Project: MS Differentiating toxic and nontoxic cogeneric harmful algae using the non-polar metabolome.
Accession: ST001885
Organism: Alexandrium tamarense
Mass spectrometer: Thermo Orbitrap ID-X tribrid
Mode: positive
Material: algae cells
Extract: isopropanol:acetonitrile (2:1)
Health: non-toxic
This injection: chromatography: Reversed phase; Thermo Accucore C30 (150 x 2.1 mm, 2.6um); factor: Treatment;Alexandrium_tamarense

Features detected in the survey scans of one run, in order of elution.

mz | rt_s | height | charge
687.496 | 287 | 3.2e6 | 1
772.593 | 287 | 3.0e6 | 1
611.465 | 287 | 2.2e6 | 1
710.572 | 287 | 1.8e6 | 1
777.549 | 287 | 8.7e5 | 1
940.724 | 287 | 7.5e5 | 1
950.572 | 287 | 5.7e5 | 1
568.614 | 287 | 5.3e5 | 1
789.564 | 287 | 5.3e5 | 1
898.656 | 287 | 4.4e5 | 1
589.483 | 287 | 4.3e5 | 1
617.550 | 287 | 4.0e5 | 1
811.546 | 287 | 3.9e5 | 1
786.601 | 288 | 1.9e6 | -
634.541 | 288 | 5.8e5 | 1
837.552 | 288 | 4.8e5 | 1
1203.029 | 289 | 9.5e5 | 1
616.551 | 289 | 5.2e5 | -
931.964 | 289 | 4.2e5 | -
566.598 | 289 | 1.0e6 | 1
1137.907 | 289 | 5.6e5 | 1
1583.144 | 289 | 4.5e5 | 1
1143.701 | 289 | 4.0e5 | 1
1778.372 | 289 | 3.9e5 | 1
747.662 | 290 | 2.5e6 | 1
1273.911 | 290 | 1.1e6 | 1
787.604 | 290 | 9.3e5 | 1
580.614 | 290 | 7.8e5 | 1
1349.943 | 290 | 6.6e5 | 1
1344.987 | 290 | 5.5e5 | 1
752.661 | 290 | 4.3e5 | -
753.569 | 290 | 3.4e6 | 1
707.492 | 290 | 3.1e6 | -
1141.940 | 290 | 2.1e6 | 1
1398.990 | 290 | 1.8e6 | -
711.522 | 290 | 1.3e6 | -
792.606 | 290 | 8.9e5 | -
738.550 | 290 | 6.3e5 | -
173.448 | 290 | 4.8e5 | -
1431.034 | 291 | 7.6e5 | 1
1268.956 | 291 | 5.8e5 | 1
706.496 | 291 | 4.2e5 | -
632.525 | 291 | 2.1e6 | 1
1325.900 | 291 | 5.1e5 | 1
1399.993 | 292 | 1.7e6 | 1
722.527 | 292 | 1.4e6 | 1
173.449 | 292 | 8.8e5 | -
793.609 | 292 | 4.9e5 | -
791.549 | 292 | 4.3e5 | 1
607.391 | 292 | 4.3e5 | -
694.496 | 292 | 4.0e5 | -
1369.938 | 292 | 1.0e6 | -
722.510 | 292 | 5.5e5 | 1
808.630 | 292 | 5.5e5 | 1
906.682 | 292 | 4.7e5 | 1
1299.927 | 293 | 3.7e5 | -
758.572 | 294 | 8.7e5 | 1
721.507 | 294 | 9.2e5 | -
1037.658 | 295 | 3.8e5 | 1
958.734 | 296 | 6.9e5 | 1
731.666 | 296 | 3.8e5 | 1
964.666 | 297 | 5.7e5 | 1
778.559 | 297 | 5.5e5 | 1
984.692 | 297 | 4.2e5 | 1
1054.771 | 297 | 4.2e5 | 1
1068.786 | 297 | 3.8e5 | 1
582.509 | 299 | 1.9e6 | 1
587.465 | 299 | 1.5e6 | 1
810.703 | 299 | 5.0e5 | 1
416.373 | 299 | 5.6e5 | -
907.714 | 299 | 5.3e5 | 1
1030.771 | 299 | 5.0e5 | 1
479.494 | 300 | 2.8e6 | 1
826.557 | 300 | 7.2e5 | 1
848.539 | 300 | 4.0e5 | 1
948.671 | 300 | 4.7e5 | -
770.651 | 301 | 2.0e6 | 1
566.598 | 301 | 2.0e6 | 1
580.614 | 301 | 1.2e6 | 1
710.572 | 301 | 4.1e5 | -
524.551 | 301 | 3.9e5 | 1
992.697 | 301 | 3.8e5 | -
682.541 | 301 | 2.0e6 | 1
656.525 | 301 | 1.0e6 | 1
687.496 | 301 | 7.0e5 | 1
942.739 | 301 | 6.0e5 | 1
666.640 | 301 | 5.9e5 | 1
478.389 | 302 | 1.3e6 | 1
436.342 | 302 | 1.6e6 | 1
492.405 | 302 | 7.0e5 | -
735.727 | 302 | 6.5e5 | 1
976.702 | 302 | 5.1e5 | 1
944.719 | 302 | 4.9e5 | 1
953.626 | 302 | 4.2e5 | 1
692.619 | 305 | 5.6e5 | 1
632.525 | 305 | 1.2e6 | 1
637.480 | 305 | 6.2e5 | 1
706.635 | 305 | 4.1e5 | 1
413.266 | 306 | 7.4e5 | -
696.650 | 306 | 7.5e5 | 1
